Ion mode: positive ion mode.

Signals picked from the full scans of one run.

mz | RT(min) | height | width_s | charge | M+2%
675.628 | 16.51 | 5.6e1 | 4 | - | -
103.958 | 16.51 | 5.3e1 | 28 | - | -
412.376 | 16.51 | 4.9e1 | 2 | - | -
661.629 | 16.51 | 4.4e1 | 3 | - | -
702.534 | 16.52 | 1.5e2 | 5 | - | -
519.448 | 16.52 | 1.1e2 | 12 | - | -
377.296 | 16.52 | 7.6e1 | 9 | - | -
556.564 | 16.52 | 6.9e1 | 8 | - | -
759.575 | 16.52 | 5.6e1 | 11 | - | -
542.554 | 16.52 | 5.2e1 | 10 | - | -
630.461 | 16.52 | 4.9e1 | 3 | - | -
365.283 | 16.52 | 4.8e1 | 6 | - | -
660.470 | 16.52 | 4.7e1 | 4 | - | -
402.284 | 16.52 | 4.6e1 | 3 | - | -
369.312 | 16.52 | 4.2e1 | 8 | - | -
498.389 | 16.53 | 1.3e2 | 11 | - | -
661.481 | 16.53 | 1.2e2 | 9 | - | -
714.561 | 16.53 | 9.7e1 | 11 | - | -
437.367 | 16.53 | 9.4e1 | 11 | - | -
543.429 | 16.53 | 9.1e1 | 4 | - | -
690.669 | 16.53 | 7.6e1 | 10 | - | -
663.641 | 16.53 | 6.9e1 | 9 | - | -
758.572 | 16.53 | 6.5e1 | 5 | - | -
457.344 | 16.53 | 5.9e1 | 17 | - | -
760.549 | 16.53 | 4.5e1 | 7 | - | -
726.614 | 16.54 | 7.7e1 | 4 | - | -
397.332 | 16.54 | 6.5e1 | 23 | - | -
539.431 | 16.54 | 5.9e1 | 4 | - | -
721.475 | 16.54 | 4.9e1 | 4 | - | -
577.527 | 16.55 | 1.4e2 | 4 | - | -
635.590 | 16.55 | 1.2e2 | 4 | - | -
735.434 | 16.55 | 9.4e1 | 5 | - | -
453.331 | 16.55 | 9.4e1 | 5 | - | -
354.284 | 16.55 | 6.2e1 | 4 | - | -
926.240 | 16.55 | 4.3e1 | 9 | - | -
195.127 | 16.55 | 3.4e1 | 8 | - | -
505.436 | 16.56 | 9.6e1 | 6 | - | -
699.579 | 16.56 | 7.4e1 | 3 | - | -
615.164 | 16.56 | 7.1e1 | 8 | - | -
704.678 | 16.56 | 7.0e1 | 7 | - | -
439.388 | 16.56 | 7.0e1 | 6 | - | -
702.680 | 16.56 | 6.0e1 | 10 | - | -
662.474 | 16.56 | 6.0e1 | 5 | - | -
677.640 | 16.56 | 6.0e1 | 9 | - | -
478.421 | 16.57 | 1.2e2 | 6 | - | -
553.536 | 16.57 | 1.1e2 | 6 | - | -
513.409 | 16.57 | 9.1e1 | 4 | - | -
540.433 | 16.57 | 8.9e1 | 3 | - | -
667.547 | 16.57 | 6.4e1 | 8 | - | -
422.358 | 16.57 | 6.2e1 | 4 | - | -
352.303 | 16.57 | 3.9e1 | 3 | - | -
563.510 | 16.57 | 1.5e2 | 5 | - | -
642.570 | 16.57 | 1.2e2 | 4 | - | -
547.471 | 16.57 | 1.2e2 | 6 | - | -
664.648 | 16.57 | 1.1e2 | 11 | 1 | -
335.277 | 16.57 | 1.1e2 | 6 | - | -
498.494 | 16.57 | 1.1e2 | 6 | - | -
617.564 | 16.57 | 9.7e1 | 15 | - | -
727.605 | 16.57 | 6.0e1 | 4 | - | -
654.194 | 16.57 | 5.5e1 | 9 | - | -
680.686 | 16.57 | 5.3e1 | 6 | - | -
625.636 | 16.57 | 4.4e1 | 9 | - | -
514.523 | 16.57 | 3.7e1 | 4 | - | -
431.321 | 16.57 | 3.6e1 | 4 | - | -
670.564 | 16.58 | 1.5e2 | 8 | - | -
617.455 | 16.58 | 1.2e2 | 6 | - | -
487.374 | 16.58 | 1.0e2 | 19 | - | -
585.480 | 16.58 | 8.8e1 | 4 | - | -
462.388 | 16.58 | 8.5e1 | 8 | - | -
751.508 | 16.58 | 5.2e1 | 4 | - | -
655.202 | 16.58 | 4.2e1 | 5 | - | -
409.348 | 16.58 | 4.0e1 | 6 | - | -
528.543 | 16.58 | 3.8e1 | 7 | - | -
458.361 | 16.58 | 3.7e1 | 8 | - | -
684.582 | 16.59 | 1.1e2 | 12 | - | -
557.452 | 16.59 | 1.1e2 | 5 | - | -
451.377 | 16.59 | 1.1e2 | 5 | - | -
479.417 | 16.59 | 1.0e2 | 10 | - | -
465.397 | 16.59 | 1.0e2 | 5 | - | -
661.632 | 16.59 | 6.1e1 | 4 | - | -
402.290 | 16.59 | 5.4e1 | 4 | - | -
705.668 | 16.59 | 5.2e1 | 5 | - | -
434.372 | 16.59 | 4.1e1 | 5 | - | -
445.318 | 16.60 | 1.4e2 | 7 | - | -
630.579 | 16.60 | 1.4e2 | 5 | - | -
436.382 | 16.60 | 1.1e2 | 3 | - | -
582.476 | 16.60 | 1.0e2 | 8 | - | -
640.552 | 16.60 | 9.1e1 | 4 | - | -
655.547 | 16.60 | 8.7e1 | 7 | - | -
599.508 | 16.60 | 8.6e1 | 7 | - | -
429.311 | 16.60 | 6.8e1 | 6 | - | -
555.551 | 16.60 | 6.8e1 | 11 | - | -
421.353 | 16.60 | 5.9e1 | 4 | - | -
405.314 | 16.60 | 4.6e1 | 7 | - | -
481.432 | 16.61 | 1.4e2 | 37 | - | -
624.617 | 16.61 | 1.2e2 | 8 | - | -
509.467 | 16.61 | 1.2e2 | 15 | - | -
495.446 | 16.61 | 1.0e2 | 6 | - | -
513.402 | 16.61 | 9.2e1 | 13 | - | -
366.318 | 16.61 | 8.4e1 | 3 | - | -
707.482 | 16.61 | 5.2e1 | 3 | - | -
627.191 | 16.61 | 4.8e1 | 9 | - | -
504.437 | 16.62 | 1.2e2 | 15 | - | -
662.622 | 16.62 | 1.2e2 | 5 | - | -
544.469 | 16.62 | 1.1e2 | 3 | - | -
473.369 | 16.62 | 9.0e1 | 6 | - | -
640.543 | 16.62 | 9.0e1 | 5 | - | -
516.435 | 16.62 | 8.8e1 | 4 | - | -
486.381 | 16.62 | 7.6e1 | 7 | - | -
703.525 | 16.62 | 7.3e1 | 4 | - | -
556.564 | 16.62 | 5.9e1 | 7 | - | -
660.484 | 16.62 | 5.3e1 | 4 | - | -
653.649 | 16.62 | 4.5e1 | 4 | - | -
650.625 | 16.62 | 1.5e2 | 5 | - | -
676.655 | 16.62 | 9.8e1 | 4 | - | -
639.631 | 16.62 | 5.7e1 | 4 | - | -
787.273 | 16.62 | 4.6e1 | 3 | - | -
395.333 | 16.62 | 3.6e1 | 5 | - | -
530.436 | 16.63 | 1.3e2 | 10 | - | -
481.422 | 16.63 | 1.2e2 | 4 | - | -
465.404 | 16.63 | 1.1e2 | 2 | - | -
505.428 | 16.63 | 1.1e2 | 9 | - | -
672.615 | 16.63 | 1.0e2 | 5 | - | -
559.471 | 16.63 | 1.0e2 | 3 | - | -
746.544 | 16.63 | 8.7e1 | 16 | - | -
696.607 | 16.63 | 7.2e1 | 4 | - | -
706.680 | 16.63 | 7.1e1 | 6 | - | -
514.418 | 16.63 | 6.3e1 | 3 | - | -
313.233 | 16.63 | 6.3e1 | 13 | - | -
551.518 | 16.64 | 1.5e2 | 12 | - | -
628.538 | 16.64 | 1.5e2 | 7 | - | -
603.531 | 16.64 | 1.4e2 | 8 | - | -
633.583 | 16.64 | 1.1e2 | 8 | - | -
273.165 | 16.64 | 9.4e1 | 51 | - | -
502.414 | 16.64 | 8.6e1 | 10 | - | -
453.399 | 16.64 | 8.1e1 | 6 | - | -
421.344 | 16.64 | 7.0e1 | 8 | - | -
472.374 | 16.64 | 5.0e1 | 5 | - | -
521.464 | 16.65 | 1.2e2 | 6 | - | -
437.374 | 16.65 | 1.2e2 | 22 | - | -
461.368 | 16.65 | 1.1e2 | 24 | - | -
540.430 | 16.65 | 8.0e1 | 8 | - | -
435.362 | 16.65 | 6.8e1 | 4 | - | -
555.560 | 16.65 | 6.0e1 | 4 | - | -
444.344 | 16.65 | 5.0e1 | 7 | - | -
407.330 | 16.65 | 4.9e1 | 4 | - | -
605.558 | 16.66 | 1.4e2 | 6 | - | -
563.509 | 16.66 | 1.4e2 | 7 | - | -
595.584 | 16.66 | 1.2e2 | 23 | - | -
487.375 | 16.66 | 1.2e2 | 4 | - | -
521.472 | 16.66 | 1.1e2 | 4 | - | -
261.147 | 16.66 | 1.0e2 | 6 | - | -
475.381 | 16.66 | 9.9e1 | 4 | - | -
415.295 | 16.66 | 9.5e1 | 60 | - | -
585.487 | 16.66 | 9.2e1 | 9 | - | -
678.671 | 16.66 | 7.8e1 | 3 | - | -
663.462 | 16.66 | 6.8e1 | 8 | - | -
707.476 | 16.66 | 5.9e1 | 4 | - | -
507.447 | 16.67 | 1.3e2 | 19 | - | -
436.376 | 16.67 | 1.3e2 | 7 | - | -
751.463 | 16.67 | 9.4e1 | 3 | - | -
429.237 | 16.67 | 9.0e1 | 4 | - | -
655.560 | 16.67 | 8.7e1 | 4 | - | -
462.395 | 16.67 | 7.7e1 | 4 | - | -
651.637 | 16.67 | 6.4e1 | 2 | - | -
718.675 | 16.67 | 5.8e1 | 4 | - | -
591.547 | 16.68 | 1.4e2 | 11 | - | -
335.275 | 16.68 | 1.0e2 | 9 | - | -
698.609 | 16.68 | 9.0e1 | 4 | - | -
367.305 | 16.68 | 7.5e1 | 5 | - | -
533.357 | 16.68 | 6.4e1 | 4 | - | -
625.509 | 16.68 | 5.5e1 | 5 | - | -
395.326 | 16.68 | 5.0e1 | 12 | - | -
799.581 | 16.68 | 4.3e1 | 4 | - | -
591.539 | 16.68 | 1.3e2 | 5 | - | -
577.534 | 16.68 | 1.2e2 | 12 | - | -
394.315 | 16.68 | 1.1e2 | 3 | - | -
545.459 | 16.68 | 1.0e2 | 5 | - | -
690.655 | 16.68 | 9.8e1 | 9 | - | -
783.556 | 16.68 | 9.0e1 | 4 | - | -
467.415 | 16.68 | 8.6e1 | 8 | - | -
419.338 | 16.68 | 6.2e1 | 9 | - | -
665.644 | 16.68 | 6.0e1 | 3 | - | -
597.606 | 16.68 | 5.7e1 | 3 | - | -
427.384 | 16.68 | 5.6e1 | 6 | - | -
434.365 | 16.68 | 5.3e1 | 10 | - | -
768.654 | 16.68 | 5.1e1 | 4 | - | -
733.554 | 16.68 | 4.3e1 | 7 | - | -
441.353 | 16.69 | 1.3e2 | 3 | - | -
587.501 | 16.69 | 1.1e2 | 5 | - | -
372.313 | 16.69 | 8.6e1 | 4 | - | -
435.356 | 16.69 | 8.2e1 | 11 | - | -
669.565 | 16.69 | 8.0e1 | 4 | - | -
439.382 | 16.69 | 7.7e1 | 10 | - | -
596.484 | 16.69 | 7.5e1 | 6 | - | -
581.565 | 16.70 | 1.4e2 | 16 | - | -
466.417 | 16.70 | 1.3e2 | 11 | - | -
518.459 | 16.70 | 1.2e2 | 5 | - | -
561.494 | 16.70 | 1.1e2 | 5 | - | -
702.533 | 16.70 | 1.1e2 | 9 | - | -
557.451 | 16.70 | 1.0e2 | 5 | - | -
745.559 | 16.70 | 6.4e1 | 4 | - | -
611.615 | 16.70 | 4.7e1 | 2 | - | -
790.574 | 16.70 | 4.7e1 | 10 | - | -
368.304 | 16.70 | 4.4e1 | 4 | - | -
816.623 | 16.70 | 4.2e1 | 4 | - | -
389.278 | 16.70 | 3.9e1 | 8 | - | -
601.511 | 16.71 | 1.3e2 | 7 | - | -
627.521 | 16.71 | 8.9e1 | 14 | - | -
623.606 | 16.71 | 8.8e1 | 7 | - | -
533.360 | 16.71 | 7.1e1 | 13 | - | -
411.351 | 16.71 | 6.1e1 | 6 | - | -
553.439 | 16.71 | 5.7e1 | 4 | - | -
382.323 | 16.71 | 3.8e1 | 3 | - | -
385.280 | 16.71 | 3.6e1 | 5 | - | -
438.376 | 16.72 | 1.3e2 | 4 | - | -
684.576 | 16.72 | 1.1e2 | 4 | - | -
459.344 | 16.72 | 9.7e1 | 13 | - | -
273.167 | 16.72 | 9.0e1 | 12 | - | -
422.361 | 16.72 | 8.5e1 | 3 | - | -
412.378 | 16.72 | 5.1e1 | 5 | - | -
514.513 | 16.72 | 4.8e1 | 4 | - | -
427.382 | 16.72 | 4.5e1 | 6 | - | -
558.481 | 16.73 | 1.3e2 | 11 | - | -
547.480 | 16.73 | 1.2e2 | 26 | - | -
589.518 | 16.73 | 1.2e2 | 5 | - | -
425.370 | 16.73 | 7.5e1 | 9 | - | -
577.382 | 16.73 | 5.9e1 | 5 | - | -
584.585 | 16.73 | 5.1e1 | 4 | - | -
499.496 | 16.73 | 3.7e1 | 7 | - | -
322.291 | 16.73 | 3.6e1 | 3 | - | -
445.315 | 16.73 | 1.4e2 | 22 | - | -
603.545 | 16.73 | 1.3e2 | 5 | - | -
447.343 | 16.73 | 1.1e2 | 4 | - | -
464.410 | 16.73 | 1.1e2 | 17 | - | -
449.369 | 16.73 | 1.0e2 | 15 | - | -
699.585 | 16.73 | 9.5e1 | 10 | - | -
380.315 | 16.73 | 9.3e1 | 10 | - | -
443.328 | 16.73 | 9.0e1 | 4 | - | -
600.440 | 16.73 | 7.1e1 | 7 | - | -
429.311 | 16.73 | 7.0e1 | 5 | - | -
691.657 | 16.73 | 6.3e1 | 3 | - | -
789.596 | 16.73 | 4.5e1 | 4 | - | -
556.450 | 16.74 | 1.4e2 | 5 | - | -
498.392 | 16.74 | 1.3e2 | 11 | - | -
672.624 | 16.74 | 8.5e1 | 8 | - | -
611.598 | 16.74 | 7.9e1 | 5 | - | -
541.427 | 16.74 | 7.8e1 | 11 | - | -
746.557 | 16.74 | 7.8e1 | 5 | 1 | -
714.565 | 16.74 | 5.6e1 | 4 | - | -
716.683 | 16.74 | 5.5e1 | 14 | - | -
409.344 | 16.74 | 4.7e1 | 6 | - | -
732.703 | 16.74 | 4.7e1 | 5 | - | -
531.438 | 16.75 | 1.2e2 | 5 | - | -
688.640 | 16.75 | 8.6e1 | 4 | - | -
556.571 | 16.75 | 4.9e1 | 4 | - | -
795.533 | 16.75 | 4.0e1 | 2 | - | -
833.626 | 16.75 | 3.8e1 | 4 | - | -
559.470 | 16.76 | 1.0e2 | 8 | - | -
497.472 | 16.76 | 9.5e1 | 12 | - | -
462.396 | 16.76 | 8.1e1 | 3 | - | -
583.584 | 16.76 | 8.0e1 | 5 | - | -
381.319 | 16.76 | 7.4e1 | 14 | - | -
689.639 | 16.76 | 7.2e1 | 6 | - | -
542.550 | 16.76 | 6.1e1 | 12 | - | -
688.507 | 16.76 | 5.4e1 | 4 | - | -
349.288 | 16.76 | 4.2e1 | 6 | - | -
802.622 | 16.76 | 3.9e1 | 4 | - | -
557.443 | 16.77 | 1.3e2 | 9 | - | -
631.550 | 16.77 | 1.3e2 | 6 | - | -
521.473 | 16.77 | 1.2e2 | 3 | - | -
624.623 | 16.77 | 1.2e2 | 8 | - | -
638.642 | 16.77 | 1.0e2 | 4 | - | -
517.428 | 16.77 | 1.0e2 | 11 | - | -
477.400 | 16.77 | 9.4e1 | 18 | - | -
583.481 | 16.77 | 9.0e1 | 5 | - | -
461.375 | 16.77 | 8.4e1 | 3 | - | -
527.516 | 16.77 | 8.2e1 | 10 | - | -
703.529 | 16.77 | 7.4e1 | 9 | - | -
556.441 | 16.78 | 1.4e2 | 11 | - | -
479.419 | 16.78 | 1.1e2 | 6 | - | -
499.390 | 16.78 | 9.7e1 | 13 | - | -
652.659 | 16.78 | 8.0e1 | 5 | - | -
597.495 | 16.78 | 7.6e1 | 4 | - | -
501.407 | 16.78 | 7.3e1 | 6 | - | -
422.352 | 16.78 | 7.1e1 | 2 | - | -
354.282 | 16.78 | 5.5e1 | 9 | - | -
402.286 | 16.78 | 5.3e1 | 4 | - | -
498.396 | 16.79 | 1.5e2 | 8 | - | -
553.528 | 16.79 | 1.3e2 | 14 | - | -
399.300 | 16.79 | 6.4e1 | 4 | - | -
377.298 | 16.79 | 5.4e1 | 11 | - | -
420.352 | 16.79 | 5.0e1 | 6 | - | -
389.281 | 16.79 | 4.4e1 | 3 | - | -
853.224 | 16.79 | 3.5e1 | 4 | - | -
543.437 | 16.79 | 1.1e2 | 17 | - | -
490.426 | 16.79 | 8.7e1 | 4 | - | -
474.387 | 16.79 | 7.9e1 | 6 | - | -
679.663 | 16.79 | 5.4e1 | 6 | - | -
561.408 | 16.79 | 5.3e1 | 3 | - | -
355.288 | 16.79 | 4.7e1 | 10 | - | -
428.407 | 16.79 | 4.0e1 | 7 | - | -
383.322 | 16.79 | 3.9e1 | 5 | - | -
563.514 | 16.80 | 1.4e2 | 4 | - | -
603.536 | 16.80 | 1.3e2 | 4 | - | -
673.567 | 16.80 | 1.1e2 | 6 | - | -
623.607 | 16.80 | 1.1e2 | 5 | - | -
465.397 | 16.80 | 1.1e2 | 10 | - | -
682.601 | 16.80 | 8.5e1 | 11 | - | -
462.392 | 16.80 | 8.5e1 | 6 | - | -
453.406 | 16.80 | 8.5e1 | 5 | - | -
852.233 | 16.80 | 8.4e1 | 5 | - | -
555.555 | 16.80 | 7.6e1 | 4 | - | -
663.640 | 16.80 | 6.4e1 | 4 | - | -
367.307 | 16.80 | 6.3e1 | 10 | - | -
403.296 | 16.80 | 5.5e1 | 12 | - | -
471.355 | 16.80 | 5.1e1 | 12 | - | -
512.512 | 16.81 | 1.0e2 | 6 | - | -
850.224 | 16.81 | 9.7e1 | 6 | - | -
475.381 | 16.81 | 9.3e1 | 6 | - | -
659.503 | 16.81 | 9.2e1 | 5 | - | -
851.235 | 16.81 | 8.9e1 | 6 | - | -
423.344 | 16.81 | 8.9e1 | 11 | - | -
757.614 | 16.81 | 3.8e1 | 3 | - | -
540.535 | 16.82 | 1.5e2 | 5 | - | -
535.478 | 16.82 | 1.5e2 | 31 | - | -
512.403 | 16.82 | 1.4e2 | 28 | - | -
660.620 | 16.82 | 1.3e2 | 30 | - | -
509.463 | 16.82 | 1.3e2 | 6 | - | -
502.418 | 16.82 | 9.8e1 | 15 | - | -
477.398 | 16.82 | 8.8e1 | 4 | - | -
475.387 | 16.82 | 8.7e1 | 11 | - | -
700.663 | 16.82 | 7.1e1 | 4 | - | -
533.349 | 16.82 | 5.0e1 | 5 | - | -
523.395 | 16.82 | 4.6e1 | 7 | - | -
444.335 | 16.82 | 4.6e1 | 5 | - | -
567.553 | 16.83 | 1.2e2 | 13 | - | -
516.432 | 16.83 | 1.1e2 | 5 | - | -
392.292 | 16.83 | 1.0e2 | 5 | - | -
473.362 | 16.83 | 9.3e1 | 10 | - | -
422.366 | 16.83 | 8.4e1 | 5 | - | -
717.544 | 16.83 | 6.3e1 | 6 | - | -
713.603 | 16.83 | 6.0e1 | 4 | - | -
382.323 | 16.83 | 5.5e1 | 11 | - | -
665.651 | 16.83 | 5.2e1 | 2 | - | -
182.192 | 16.83 | 3.9e1 | 7 | - | -
509.474 | 16.84 | 1.3e2 | 7 | - | -
493.433 | 16.84 | 1.3e2 | 19 | - | -
702.523 | 16.84 | 1.2e2 | 10 | - | -
495.447 | 16.84 | 1.1e2 | 8 | - | -
626.541 | 16.84 | 1.1e2 | 7 | - | -
649.601 | 16.84 | 1.1e2 | 5 | - | -
692.667 | 16.84 | 9.2e1 | 9 | - | -
488.398 | 16.84 | 8.9e1 | 20 | - | -
660.488 | 16.84 | 8.1e1 | 9 | - | -
394.335 | 16.84 | 7.2e1 | 6 | - | -
497.367 | 16.84 | 5.8e1 | 7 | - | -
745.565 | 16.84 | 5.6e1 | 14 | - | -
830.628 | 16.84 | 4.2e1 | 6 | - | -
500.508 | 16.84 | 4.2e1 | 4 | - | -
528.537 | 16.84 | 4.2e1 | 2 | - | -
558.480 | 16.84 | 1.4e2 | 10 | - | -
676.639 | 16.84 | 1.2e2 | 7 | - | -
469.394 | 16.84 | 1.2e2 | 7 | - | -
690.657 | 16.84 | 9.4e1 | 13 | - | -
643.545 | 16.84 | 9.2e1 | 4 | - | -
515.408 | 16.84 | 9.0e1 | 4 | - | -
616.449 | 16.84 | 8.1e1 | 6 | - | -
411.352 | 16.84 | 6.6e1 | 5 | - | -
788.590 | 16.84 | 6.1e1 | 11 | - | -
458.356 | 16.84 | 5.3e1 | 6 | - | -
406.333 | 16.84 | 5.1e1 | 3 | - | -
417.311 | 16.84 | 4.4e1 | 6 | - | -
427.390 | 16.84 | 4.3e1 | 5 | - | -
571.453 | 16.85 | 1.4e2 | 8 | - | -
527.423 | 16.85 | 1.2e2 | 27 | - | -
668.587 | 16.85 | 1.0e2 | 11 | - | -
447.348 | 16.85 | 1.0e2 | 8 | - | -
545.466 | 16.85 | 9.7e1 | 6 | - | -
712.605 | 16.85 | 9.5e1 | 8 | - | -
706.676 | 16.85 | 8.5e1 | 3 | - | -
394.327 | 16.85 | 7.4e1 | 4 | - | -
540.152 | 16.85 | 7.3e1 | 6 | - | -
429.306 | 16.85 | 6.5e1 | 10 | - | -
457.346 | 16.85 | 5.7e1 | 8 | - | -
407.328 | 16.85 | 5.6e1 | 10 | - | -
551.173 | 16.85 | 4.9e1 | 4 | - | -
519.132 | 16.85 | 4.8e1 | 4 | - | -
684.577 | 16.86 | 1.4e2 | 6 | - | -
523.477 | 16.86 | 1.4e2 | 6 | - | -
441.351 | 16.86 | 1.1e2 | 9 | - | -
575.513 | 16.86 | 1.0e2 | 3 | - | -
517.426 | 16.86 | 1.0e2 | 7 | - | -
451.384 | 16.86 | 9.3e1 | 3 | - | -
678.659 | 16.86 | 9.1e1 | 6 | - | -
704.674 | 16.86 | 8.1e1 | 23 | - | -
597.595 | 16.86 | 7.3e1 | 4 | - | -
556.558 | 16.86 | 6.0e1 | 2 | - | -
768.651 | 16.86 | 5.3e1 | 4 | - | -
472.373 | 16.86 | 4.8e1 | 6 | - | -
